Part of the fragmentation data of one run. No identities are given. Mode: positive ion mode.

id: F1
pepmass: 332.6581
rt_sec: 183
moz: [156.0772,136.0762,110.0723,235.1186,120.0816,253.1293,237.1228,174.0910,192.1016,135.0681]
int: [100,57,57,26,23,20,18,14,13,10]

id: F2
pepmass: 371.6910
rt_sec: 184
moz: [110.0720,156.0767,120.0812,176.1064,131.0817,209.1027,227.1134,181.1086,169.0970,141.1025]
int: [100,70,38,27,25,23,18,14,12,12]

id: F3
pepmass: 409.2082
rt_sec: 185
moz: [129.1028,173.1285,120.0818,136.0761,110.0729,130.1061,216.1342,174.1311,128.1075,310.1747]
int: [100,79,48,25,22,22,21,18,17,16]

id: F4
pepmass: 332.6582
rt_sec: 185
moz: [156.0771,136.0763,110.0723,235.1187,120.0816,253.1288,237.1229,174.0916,192.1011,119.0501]
int: [100,61,56,23,23,18,15,14,13,9]

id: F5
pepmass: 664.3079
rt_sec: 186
moz: [253.1290,156.0769,235.1184,237.1224,265.1172,664.3067,400.1963,254.1321,110.0710,120.0810]
int: [100,62,41,40,22,18,14,14,14,7]

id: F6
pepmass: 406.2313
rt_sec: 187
moz: [173.1284,129.1027,216.1336,310.1755,128.1069,174.1313,201.1230,198.1230,397.2068,101.0720]
int: [100,73,26,13,13,11,9,8,7,7]

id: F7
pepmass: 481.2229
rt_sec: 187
moz: [120.0811,110.0721,130.0507,225.0986,195.0870,282.1189,217.0947,147.0770,121.0851,103.0545]
int: [100,43,23,23,21,20,18,16,13,13]

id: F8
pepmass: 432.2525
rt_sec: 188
moz: [136.0762,129.1024,181.0968,175.1071,147.0439,292.1282,240.1337,118.0862,356.2283,239.1499]
int: [100,38,27,21,15,14,14,12,9,9]

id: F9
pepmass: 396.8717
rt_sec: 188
moz: [120.0816,110.0722,201.1225,225.0975,103.0552,195.0866,282.1195,130.0858,147.1131,121.0847]
int: [100,35,26,15,14,12,11,11,9,8]

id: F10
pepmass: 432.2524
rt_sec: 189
moz: [136.0759,129.1023,175.1065,181.0966,240.1340,292.1291,118.0869,239.1505,137.0799,147.0441]
int: [100,39,24,21,16,14,12,12,10,10]

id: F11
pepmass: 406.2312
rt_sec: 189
moz: [173.1284,129.1030,216.1336,128.1074,120.0810,310.1731,201.1223,136.0753,101.0723,130.1056]
int: [100,72,29,13,13,12,10,8,7,7]

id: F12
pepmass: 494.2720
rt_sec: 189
moz: [110.0718,129.1022,209.1001,412.2202,120.0818,157.0955,157.0597,159.0903,226.1225,201.1225]
int: [100,98,60,37,35,34,33,32,30,29]

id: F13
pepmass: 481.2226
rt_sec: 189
moz: [120.0818,110.0718,130.0490,225.0970,147.0765,195.0881,217.0972,235.1078,136.0784,103.0549]
int: [100,42,37,24,23,18,17,15,14,14]

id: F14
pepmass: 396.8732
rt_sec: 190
moz: [120.0823,110.0725,201.1233,103.0555,225.0980,195.0874,282.1191,130.0870,197.1027,121.0846]
int: [100,38,27,19,17,14,11,10,9,9]

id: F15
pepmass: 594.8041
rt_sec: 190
moz: [120.0812,263.1023,594.8042,235.1068,147.1129,110.0723,589.3281,130.0866,129.1028,225.0976]
int: [100,69,65,54,48,48,41,39,32,31]

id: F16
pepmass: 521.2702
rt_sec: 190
moz: [492.2785,129.1030,120.0822,223.1062,504.2781,310.1312,217.1192,288.1520,493.2820,207.1108]
int: [100,61,58,58,55,46,45,40,39,39]

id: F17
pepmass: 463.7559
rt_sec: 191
moz: [110.0719,166.0609,237.1329,243.1321,120.0804,129.1037,201.1240,189.0839,251.1495,181.1071]
int: [100,54,52,50,48,36,30,26,25,23]

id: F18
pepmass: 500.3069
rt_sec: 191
moz: [201.1232,185.1653,157.0967,185.0910,288.1555,213.1596,202.1260,143.1175,120.0806,129.1025]
int: [100,31,21,21,21,20,10,7,6,5]

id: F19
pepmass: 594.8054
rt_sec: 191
moz: [120.0816,263.1022,594.8050,110.0723,147.1130,235.1078,589.3299,225.0977,130.0868,129.1032]
int: [100,55,49,48,43,40,38,38,36,30]

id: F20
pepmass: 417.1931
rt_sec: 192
moz: [120.0817,110.0723,225.0976,195.0872,201.1230,103.0552,371.1668,282.1187,121.0842,197.1026]
int: [100,42,16,15,14,12,9,8,8,8]

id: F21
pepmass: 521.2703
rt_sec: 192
moz: [120.0805,129.1027,110.0728,217.1160,244.1263,492.2800,130.1059,391.1969,207.1125,185.1648]
int: [100,90,55,49,49,48,41,35,31,30]

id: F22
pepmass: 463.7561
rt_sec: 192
moz: [110.0723,120.0816,189.0867,166.0618,201.1213,129.1024,243.1321,217.0838,220.1108,209.1385]
int: [100,74,54,53,52,50,46,40,38,38]

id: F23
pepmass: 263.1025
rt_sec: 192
moz: [120.0800,130.0621,129.1022,209.0922,110.0716,103.0538,133.0340,107.0576,117.0569,139.0835]
int: [100,53,43,36,29,28,24,19,19,19]

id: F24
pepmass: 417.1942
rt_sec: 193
moz: [120.0821,110.0724,195.0873,225.0980,201.1235,103.0554,121.0847,197.1034,371.1671,167.0927]
int: [100,43,16,13,13,12,9,8,7,6]

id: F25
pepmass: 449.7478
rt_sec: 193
moz: [129.1025,216.1332,116.0709,171.0761,173.1287,189.0862,161.0925,143.0818,310.1744,185.1646]
int: [100,48,35,30,29,28,26,20,19,18]

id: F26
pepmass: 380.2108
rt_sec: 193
moz: [159.0918,129.1028,170.0600,186.1233,132.0809,130.0656,285.1911,267.1823,187.0860,147.0762]
int: [100,69,60,49,29,17,16,14,12,11]

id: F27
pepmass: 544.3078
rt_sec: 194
moz: [186.0871,157.0970,129.1030,158.0941,257.1239,228.1337,203.1387,141.0659,325.1856,212.1021]
int: [100,72,61,36,32,32,28,27,26,24]

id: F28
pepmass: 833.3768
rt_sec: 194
moz: [833.3748,371.1677,110.0716,572.2823,458.1989,225.0995,195.0867,657.2966,600.2711,571.2793]
int: [100,41,33,17,17,14,13,13,12,10]

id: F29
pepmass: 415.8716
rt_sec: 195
moz: [120.0815,110.0721,159.0916,136.0761,129.1026,195.0874,225.0969,132.0809,165.0537,201.1227]
int: [100,70,35,23,18,18,17,13,13,13]

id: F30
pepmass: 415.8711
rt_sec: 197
moz: [120.0814,110.0720,159.0912,136.0763,225.0975,195.0872,129.1027,132.0811,170.0596,187.0864]
int: [100,67,38,26,19,18,18,16,16,12]

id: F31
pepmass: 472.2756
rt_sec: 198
moz: [185.1644,129.1022,213.1586,284.1231,120.0811,244.1281,412.2179,226.1178,141.1026,186.1682]
int: [100,58,51,41,32,31,29,26,25,22]

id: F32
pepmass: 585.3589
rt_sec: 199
moz: [187.1074,199.1439,171.1490,274.1382,312.2276,399.2588,185.0912,201.1218,188.1115,157.0963]
int: [100,47,47,36,20,16,14,13,11,10]

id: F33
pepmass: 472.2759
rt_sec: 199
moz: [185.1648,129.1026,284.1229,213.1594,244.1278,226.1181,120.0819,110.0718,157.0979,185.0910]
int: [100,70,50,45,36,34,29,26,24,22]

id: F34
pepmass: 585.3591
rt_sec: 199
moz: [187.1075,199.1433,171.1483,274.1388,312.2279,201.1224,185.0914,399.2598,200.1467,213.1579]
int: [100,60,43,31,22,18,14,13,13,8]

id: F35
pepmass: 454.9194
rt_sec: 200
moz: [110.0718,120.0818,129.1028,195.0862,191.1169,159.0786,156.0767,141.0673,345.1685,187.0703]
int: [100,71,67,54,29,27,27,24,24,24]

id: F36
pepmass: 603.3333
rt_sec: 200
moz: [286.1376,357.1742,186.0874,258.1070,169.0960,171.1123,470.2561,442.2626,187.1457,129.1033]
int: [100,59,50,43,41,40,32,31,31,29]

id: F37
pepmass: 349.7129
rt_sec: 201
moz: [253.1648,270.1911,211.1513,185.1020,215.1378,254.1674,341.2646,299.2173,112.0871,196.0605]
int: [100,29,17,16,13,13,9,7,6,6]

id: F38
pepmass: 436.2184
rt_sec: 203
moz: [227.1131,110.0719,120.0815,249.1227,231.1119,169.0970,186.0905,209.1020,159.0914,141.1022]
int: [100,80,77,63,43,33,30,21,21,18]

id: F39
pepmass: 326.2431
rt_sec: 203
moz: [110.0726,181.0990,166.0571,275.1224,209.1033,120.0831,129.1012,184.0358,130.0632,178.1381]
int: [100,49,29,28,25,25,24,22,22,19]

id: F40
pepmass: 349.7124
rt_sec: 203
moz: [253.1650,270.1907,185.1024,211.1499,112.0868,254.1681,115.0857,215.1384,341.2644,299.2157]
int: [100,27,16,15,13,10,10,10,8,8]

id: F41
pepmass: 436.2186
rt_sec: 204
moz: [110.0725,227.1136,120.0818,249.1227,231.1120,169.0970,186.0910,209.1020,141.1025,159.0914]
int: [100,85,75,53,37,33,29,18,16,13]

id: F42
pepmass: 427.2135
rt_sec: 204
moz: [110.0719,136.0754,120.0817,129.1025,371.2021,226.1202,240.1329,201.1252,156.0768,185.1652]
int: [100,89,80,74,53,36,32,32,32,30]

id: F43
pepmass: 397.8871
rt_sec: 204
moz: [110.0719,131.0817,209.1032,181.1070,266.1609,129.1029,260.1953,328.1502,157.1328,192.0762]
int: [100,62,39,28,23,22,20,17,17,16]

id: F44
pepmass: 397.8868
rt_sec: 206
moz: [110.0718,131.0812,209.1024,266.1594,129.1021,157.1327,181.1077,120.0818,328.1496,166.0597]
int: [100,49,27,25,24,19,15,15,12,10]

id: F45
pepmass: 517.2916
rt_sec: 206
moz: [173.1280,270.1433,252.1331,201.1237,155.1176,141.1021,231.1708,171.0751,369.2101,169.0958]
int: [100,95,71,53,51,41,40,38,35,34]

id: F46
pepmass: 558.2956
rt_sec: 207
moz: [110.0720,223.1545,120.0814,251.1489,129.1022,343.1597,178.1334,230.0762,558.2947,480.2177]
int: [100,68,63,49,37,22,22,20,18,18]

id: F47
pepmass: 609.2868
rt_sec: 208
moz: [120.0813,260.0867,492.2434,207.1116,407.1537,286.1382,373.1702,345.1751,275.1739,235.1070]
int: [100,35,33,21,21,18,17,15,14,14]

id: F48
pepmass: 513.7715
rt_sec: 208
moz: [110.0713,129.1019,185.1617,157.0944,387.1631,284.1221,412.2174,213.1577,201.1211,352.1979]
int: [100,72,60,47,44,43,40,39,38,38]

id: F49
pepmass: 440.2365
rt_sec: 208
moz: [110.0725,159.0910,129.1016,120.0807,136.0762,213.0901,266.1240,132.0805,437.2330,438.2361]
int: [100,97,70,60,56,42,42,39,38,36]

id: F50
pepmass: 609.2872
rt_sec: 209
moz: [120.0814,260.0867,492.2440,207.1121,407.1542,345.1757,235.1069,286.1386,373.1698,143.1181]
int: [100,36,34,22,21,17,17,16,16,15]

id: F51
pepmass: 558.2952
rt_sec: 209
moz: [110.0717,223.1551,120.0814,251.1492,129.1028,230.0756,237.1230,480.2177,558.2945,348.1666]
int: [100,63,54,40,24,21,20,18,15,15]

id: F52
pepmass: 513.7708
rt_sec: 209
moz: [129.1021,201.1244,185.1257,110.0731,215.1387,185.1627,120.0807,185.0939,169.0940,186.0890]
int: [100,70,64,61,58,55,46,45,44,44]

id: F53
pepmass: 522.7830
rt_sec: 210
moz: [110.0711,129.1034,185.1644,223.1553,213.1587,120.0807,226.1169,238.1174,284.1226,173.1300]
int: [100,86,62,60,58,55,44,43,37,32]

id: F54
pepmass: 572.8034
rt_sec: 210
moz: [161.0916,271.1382,186.1232,169.1321,129.1023,563.2798,155.0801,120.0811,294.1791,330.6689]
int: [100,98,96,79,78,77,73,73,68,65]

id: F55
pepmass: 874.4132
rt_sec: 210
moz: [401.2019,402.2044,284.1227,213.0864,874.4136,502.2492,456.2060,286.1386,383.1915,553.2591]
int: [100,22,21,19,19,14,13,10,7,7]

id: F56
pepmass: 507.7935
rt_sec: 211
moz: [185.1650,129.1024,157.1338,213.1589,244.1272,185.1287,284.1235,185.0910,226.1171,412.2180]
int: [100,61,52,50,40,39,37,32,32,30]

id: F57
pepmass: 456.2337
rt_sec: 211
moz: [110.0718,120.0813,209.1027,215.1382,346.1602,129.1029,192.0768,285.1338,257.1389,181.1059]
int: [100,71,67,64,40,33,33,31,29,28]

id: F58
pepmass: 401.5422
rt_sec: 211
moz: [120.0810,143.1172,171.1116,110.0720,231.1704,103.0552,209.1023,129.1020,201.1205,225.0970]
int: [100,59,48,44,24,20,14,12,12,12]

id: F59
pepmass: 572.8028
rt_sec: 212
moz: [201.1224,186.1243,129.1020,271.1409,563.2798,161.0928,330.6699,422.2386,195.1115,325.1864]
int: [100,80,78,73,70,67,56,51,49,45]

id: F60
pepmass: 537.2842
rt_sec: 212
moz: [286.1748,169.0968,200.1020,141.1023,201.0865,120.0811,287.1769,176.1062,511.2866,129.1022]
int: [100,82,58,52,44,39,34,29,25,24]

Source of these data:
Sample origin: Homo sapiens
MS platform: maXis
Study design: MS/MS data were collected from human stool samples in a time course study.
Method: maXis instrument, MS/MS
Material: stool
Project: Human Stool Study from Human Stool
Tags: Human, Time Course, Stool
Accession: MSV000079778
